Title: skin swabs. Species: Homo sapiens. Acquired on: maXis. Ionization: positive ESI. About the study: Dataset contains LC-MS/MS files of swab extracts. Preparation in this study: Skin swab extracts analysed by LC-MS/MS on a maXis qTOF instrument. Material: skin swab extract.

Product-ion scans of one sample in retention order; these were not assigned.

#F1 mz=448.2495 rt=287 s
351.2748: 100.0, 133.0870: 69.9, 446.3055: 64.2, 368.2882: 51.2, 155.1088: 43.1, 304.2472: 38.8, 297.1924: 35.8, 251.1801: 35.4, 126.0822: 33.8, 321.0754: 33.1, 385.1290: 32.8, 446.2473: 31.8, 226.1685: 31.1, 403.2091: 30.4, 351.2339: 29.8, 215.1287: 28.4, 302.1864: 28.4, 254.1985: 28.1, 429.1781: 27.8, 369.2917: 24.7, 357.2035: 24.4, 83.0547: 24.1

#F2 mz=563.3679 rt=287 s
228.1210: 100.0, 561.3539: 67.2, 89.0573: 62.5, 147.1002: 61.8, 443.8893: 36.7, 185.1330: 34.5, 220.0939: 34.2, 461.2752: 33.5, 561.4279: 33.5, 504.5612: 32.4, 149.0191: 32.0, 161.0788: 31.6, 347.2213: 31.6, 177.1111: 31.3, 475.2924: 31.3, 214.0861: 30.5, 503.3004: 30.2, 386.0851: 29.8, 487.1107: 29.1, 328.1881: 28.7, 345.1999: 27.6, 215.1341: 27.3

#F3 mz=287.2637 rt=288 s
226.2148: 100.0, 287.2675: 94.7, 227.2175: 16.1, 270.2407: 13.0

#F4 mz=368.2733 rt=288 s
167.1058: 100.0, 333.2006: 65.5, 287.2001: 62.6, 323.2195: 44.7, 215.0453: 39.9, 366.2810: 30.0, 241.1923: 29.1, 331.1883: 28.1, 188.1158: 27.1, 214.0435: 26.8, 303.1927: 26.8, 145.0999: 24.6, 285.1844: 24.6, 309.2473: 24.6, 117.1071: 24.3, 213.1607: 24.3, 179.1062: 24.0, 307.2231: 24.0, 321.2019: 22.7, 349.1957: 22.4, 235.1443: 22.0, 331.2424: 21.4

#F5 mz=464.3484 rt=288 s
270.2370: 100.0, 251.1713: 77.4, 385.1800: 72.3, 250.1599: 67.3, 278.1658: 61.6, 164.0854: 61.0, 340.7406: 60.4, 397.1447: 60.4, 117.0512: 57.9, 403.1805: 54.7, 190.1020: 53.5, 147.0962: 52.9, 405.2997: 50.9, 450.3468: 50.3, 453.6824: 50.3, 431.2995: 47.8, 146.0778: 47.2, 249.1644: 46.5, 316.2343: 45.9, 207.1301: 44.7, 113.0571: 44.0, 192.1348: 44.0

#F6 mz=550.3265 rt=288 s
228.1236: 100.0, 359.2178: 33.9, 229.1202: 33.3, 345.1953: 31.2, 547.3620: 27.7, 177.1166: 20.8, 529.2895: 19.8, 117.0909: 19.4, 366.1297: 18.2, 123.0397: 18.0, 231.0249: 17.1, 367.2675: 17.1, 283.1752: 16.9, 529.3531: 16.9, 179.0646: 16.2, 493.3437: 16.1, 149.0194: 15.5, 159.1015: 15.3, 341.2006: 15.2, 532.3579: 14.6, 534.3917: 13.4, 451.1105: 12.7

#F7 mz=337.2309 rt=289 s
291.2296: 100.0, 245.2238: 99.0, 273.2195: 89.4, 337.2347: 82.3, 301.2135: 72.8, 319.2255: 54.5, 255.2090: 36.4, 193.1242: 19.8, 189.1659: 16.9, 246.2253: 15.7, 95.0843: 15.2, 292.2318: 13.7, 274.2251: 12.1, 231.2092: 12.0, 317.2087: 11.8, 107.0847: 10.9, 109.1027: 10.7, 123.1137: 10.3, 147.1148: 9.2, 319.1811: 9.1, 319.2884: 9.1, 203.1765: 8.9

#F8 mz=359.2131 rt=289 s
359.2181: 100.0, 357.2039: 35.3, 240.2363: 15.1, 226.2141: 14.8, 254.2432: 12.9, 320.2290: 8.8, 135.0796: 8.7, 357.1450: 8.7, 256.2273: 8.0, 250.1433: 7.8, 355.2198: 7.4, 301.1722: 6.6, 266.1097: 6.2, 301.2080: 5.6, 343.1814: 5.6, 287.2747: 5.2, 342.2337: 4.6, 165.1530: 4.0, 299.1601: 4.0, 189.0829: 2.3

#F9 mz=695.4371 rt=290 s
359.2170: 100.0, 357.2039: 32.5, 400.2466: 17.9, 358.2103: 15.3, 309.1891: 11.6, 345.2084: 11.3, 385.0853: 10.2, 361.1918: 9.3, 440.2786: 8.4, 220.1454: 7.9, 333.2010: 7.8, 360.3338: 7.8, 468.1942: 7.3, 409.2544: 6.9, 399.2299: 6.5, 339.2140: 6.4, 557.2580: 6.4, 198.0910: 6.3, 361.2363: 6.3, 693.3600: 6.1, 341.2104: 5.9, 566.0016: 5.8

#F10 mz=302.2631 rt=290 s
266.2461: 100.0, 284.2579: 35.9, 236.2365: 20.2, 267.2497: 16.3, 183.1745: 11.7, 285.2585: 7.0, 237.2384: 4.8, 109.0973: 4.7, 264.2314: 4.0, 246.2180: 3.4

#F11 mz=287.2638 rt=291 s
226.2156: 100.0, 287.2669: 80.3, 270.2351: 15.7, 227.2171: 12.2, 285.2784: 10.9, 239.1781: 8.9, 226.1858: 8.0, 226.2711: 7.8, 95.0819: 7.1, 157.1006: 6.4, 241.0085: 6.3, 269.1516: 5.9, 245.9725: 5.0, 250.2331: 4.8, 212.9745: 4.5, 225.1127: 4.4, 233.2033: 4.4, 228.1217: 4.3

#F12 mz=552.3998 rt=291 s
177.1082: 100.0, 89.0642: 62.9, 550.3622: 55.7, 338.2136: 53.8, 384.2160: 47.8, 329.1683: 42.8, 288.2547: 41.7, 278.1606: 40.2, 549.3644: 38.3, 215.1778: 36.0, 103.0745: 35.6, 448.2418: 35.6, 133.0910: 35.2, 303.2780: 34.8, 101.0582: 34.5, 533.3212: 34.1, 350.1964: 33.7, 266.2364: 33.3, 317.2028: 32.6, 175.1304: 31.4, 194.1137: 31.4, 238.2133: 31.4
